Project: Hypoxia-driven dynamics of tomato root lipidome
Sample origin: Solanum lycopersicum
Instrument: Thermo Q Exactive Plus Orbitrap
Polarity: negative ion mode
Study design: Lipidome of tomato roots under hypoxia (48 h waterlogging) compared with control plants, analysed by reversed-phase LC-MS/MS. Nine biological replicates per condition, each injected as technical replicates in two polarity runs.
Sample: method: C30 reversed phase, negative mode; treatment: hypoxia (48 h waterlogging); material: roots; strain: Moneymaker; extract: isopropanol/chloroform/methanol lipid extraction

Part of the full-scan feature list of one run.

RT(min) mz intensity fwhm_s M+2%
24.99 200.8583 1.1e5 11 -
24.99 160.9174 1.1e5 18 -
24.99 871.6672 1.0e5 6 -
24.99 106.9171 1.0e5 295 -
24.99 271.0162 7.5e4 10 -
24.99 161.8931 7.3e4 18 -
24.99 336.8559 7.3e4 13 -
24.99 134.9206 7.3e4 19 -
24.99 210.9161 7.2e4 11 -
24.99 186.8873 7.1e4 15 -
24.99 118.9352 6.5e4 19 -
24.99 158.8921 6.2e4 8 -
24.99 334.8552 5.9e4 11 -
25.02 117.9274 5.7e5 19 3
25.02 156.9801 4.0e5 18 -
25.02 142.9279 2.3e5 16 -
25.02 112.9875 2.2e5 10 -
25.02 112.9801 2.1e5 10 -
25.02 224.8799 1.6e5 16 -
25.02 437.2060 1.5e5 16 -
25.02 184.8891 1.0e5 16 -
25.02 193.0276 8.0e4 125 -
25.02 183.8972 7.7e4 14 -
25.02 192.8898 7.0e4 15 -
25.02 193.9308 6.5e4 71 -
25.02 101.9401 5.9e4 18 -
25.05 959.7323 3.7e5 6 -
25.05 134.8935 3.2e5 16 -
25.05 148.9178 2.1e5 698 -
25.05 112.9455 1.6e5 21 -
25.05 136.8905 1.1e5 16 -
25.05 210.8484 9.4e4 15 -
25.05 193.0379 8.9e4 133 -
25.07 145.0495 4.2e5 45 -
25.07 113.0240 1.5e5 5 -
25.07 212.8492 1.1e5 16 -
25.07 639.5727 1.0e5 18 -
25.07 209.8494 8.6e4 16 -
25.07 206.8503 7.8e4 15 -
25.07 208.8482 6.5e4 13 -
25.10 722.6677 1.4e5 10 -
25.10 740.6782 9.7e4 7 -
25.10 127.0388 8.1e4 10 -
25.13 696.6518 4.7e5 8 16
25.13 721.4640 1.1e5 5 -
25.13 683.5990 8.9e4 8 -
25.13 985.7480 8.8e4 7 -
25.15 752.6779 2.3e5 8 -
25.15 911.6991 6.2e4 8 -
25.23 497.4577 8.1e4 9 -
25.23 842.6648 8.0e4 6 -
25.25 116.9195 4.7e5 9 -
25.28 859.6674 4.5e5 8 23
25.31 545.4941 3.7e5 8 -
25.31 236.0827 2.3e5 481 -
25.31 112.9800 2.0e5 21 -
25.31 190.9278 8.3e4 262 -
25.31 663.5726 8.0e4 9 -
25.31 112.9976 7.7e4 11 -
25.31 111.0074 6.6e4 25 -
25.33 740.6781 3.9e5 6 -
25.33 100.9245 2.0e5 13 -
25.33 206.9722 7.1e4 26 -
25.36 117.9273 5.5e5 70 -
25.36 973.7483 3.6e5 6 -
25.36 113.0232 2.5e5 40 -
25.36 434.3724 8.1e4 40 -
25.36 639.5723 6.8e4 13 -
25.39 228.9939 8.5e4 172 -
25.44 842.6648 1.6e5 6 -
25.44 999.7643 8.2e4 6 -
25.44 118.9352 7.5e4 43 -
25.44 160.9783 7.0e4 39 -
25.44 170.8324 6.0e4 19 -
25.47 112.9803 2.3e5 29 -
25.47 117.9178 1.9e5 24 -
25.47 112.9445 1.6e5 19 -
25.47 643.1788 8.6e4 21 -
25.47 336.8558 7.2e4 18 -
25.47 200.8582 7.2e4 19 -
25.47 165.8365 6.5e4 19 -
25.50 117.9350 5.6e5 66 -
25.50 145.9225 4.6e5 24 -
25.50 219.8783 2.7e5 19 -
25.50 218.8776 1.7e5 19 -
25.50 597.1891 1.7e5 19 -
25.50 313.2388 1.5e5 1106 -
25.50 187.8881 1.5e5 18 -
25.50 258.9009 1.4e5 18 -
25.50 131.9144 1.2e5 112 -
25.50 136.8905 1.1e5 18 -
25.50 213.9102 8.9e4 19 -
25.50 157.9000 8.5e4 19 -
25.50 299.9192 8.4e4 23 -
25.52 226.9782 4.7e5 19 -
25.52 118.9229 3.3e5 19 -
25.52 248.9604 2.9e5 10 -
25.52 551.1990 2.4e5 18 -
25.52 142.9279 2.1e5 23 -
25.52 437.2058 1.7e5 23 -
25.52 710.6674 1.6e5 5 -
25.52 407.1689 1.3e5 19 -
25.52 223.0457 1.1e5 1075 -
25.52 228.9055 9.5e4 21 -
25.52 196.8784 7.8e4 16 -
25.52 197.9626 7.8e4 10 -
25.52 183.8971 7.7e4 24 -
25.52 271.0161 7.1e4 11 -
25.52 333.8561 6.2e4 16 -
25.55 100.9246 2.0e5 13 -
25.55 145.9302 1.8e5 112 -
25.55 565.5205 1.5e5 6 -
25.55 180.9724 1.1e5 23 -
25.55 134.9206 7.8e4 26 -
25.58 433.3689 2.6e5 64 -
25.58 222.0305 8.0e4 179 -
25.60 885.6830 5.8e5 6 19
25.63 451.4521 5.4e5 8 -
25.63 873.6832 2.2e5 8 25
25.66 987.7635 7.7e4 7 -
25.69 754.6936 1.6e5 6 -
25.69 722.4714 1.3e5 6 -
25.69 112.9975 8.1e4 13 -
25.69 944.7332 6.7e4 8 -
25.74 116.9196 5.3e5 8 -
25.74 710.6673 1.4e5 7 -
25.74 565.5207 1.3e5 7 -
25.74 868.6800 1.3e5 8 -
25.77 112.9976 8.1e4 15 -
25.79 134.8935 4.7e5 18 -
25.79 212.8492 2.6e5 15 -
25.79 136.8905 1.5e5 15 -
25.79 206.8503 1.4e5 13 -
25.79 211.8501 8.4e4 15 -
25.79 336.8558 7.2e4 10 -
25.82 655.6039 5.1e5 8 -
25.82 112.9801 2.2e5 34 -
25.82 407.1688 1.4e5 10 -
25.85 465.4676 3.4e5 7 -
25.85 643.5311 3.3e5 7 -
25.87 222.8779 6.1e5 15 -
25.87 220.8771 4.0e5 13 -
25.87 219.8783 3.9e5 13 -
25.87 551.1990 3.7e5 7 -
25.87 216.8792 3.5e5 13 -
25.87 899.6988 3.1e5 8 24
25.87 224.8799 2.7e5 13 -
25.87 221.8784 2.6e5 15 -
25.87 190.8877 2.6e5 15 -
25.87 218.8775 2.2e5 15 -
25.87 187.8881 1.9e5 15 -
25.87 184.8891 1.7e5 13 68
25.87 165.8364 1.2e5 8 -
25.87 163.8394 1.1e5 10 -
25.87 170.8324 1.0e5 10 -
25.87 158.8922 8.0e4 15 -
25.87 173.8682 7.3e4 8 -
25.87 168.8354 6.5e4 11 -
25.87 280.8984 6.2e4 7 -
25.87 241.8563 6.1e4 10 -
25.90 197.9626 2.5e5 8 -
25.90 342.8552 2.2e5 23 -
25.90 180.9723 2.0e5 8 -
25.90 183.8971 1.3e5 10 -
25.90 173.9254 9.3e4 13 -
25.90 340.8598 7.5e4 16 -
25.90 846.7562 7.3e4 7 -
25.90 154.9727 7.2e4 10 -
25.96 856.6804 2.7e5 8 -
25.98 731.6351 1.8e5 8 -
25.98 639.5725 1.4e5 8 -
26.01 237.0804 9.9e4 198 -
26.04 116.9196 5.4e5 11 -
26.04 597.1893 1.6e5 6 -
26.04 643.1791 6.7e4 11 -
26.06 551.1990 2.8e5 8 -
26.06 437.2060 1.4e5 34 -
26.06 113.0240 1.4e5 13 -
26.06 271.0161 9.9e4 8 -
26.06 127.0388 8.7e4 31 -
26.06 176.9125 6.0e4 33 -
26.09 160.9174 1.3e5 31 -
26.12 136.8905 1.4e5 19 -
26.15 134.8935 4.7e5 19 -
26.15 527.4669 6.2e4 34 -
26.17 135.8936 6.1e4 18 -
26.20 763.6609 8.8e4 7 -
26.20 643.5316 8.3e4 7 -
26.20 465.4680 7.0e4 7 -
26.23 882.6962 1.8e5 7 -
26.23 211.8502 1.2e5 15 -
26.23 214.8460 8.1e4 18 -
26.23 196.8539 7.0e4 15 -
26.23 112.9909 5.9e4 31 -
26.25 116.9196 5.3e5 16 -
26.25 112.9803 1.9e5 47 -
26.25 724.6833 1.3e5 7 -
26.28 913.7145 6.3e5 8 22
26.31 145.0495 4.2e5 49 -
26.31 693.6196 1.2e5 10 -
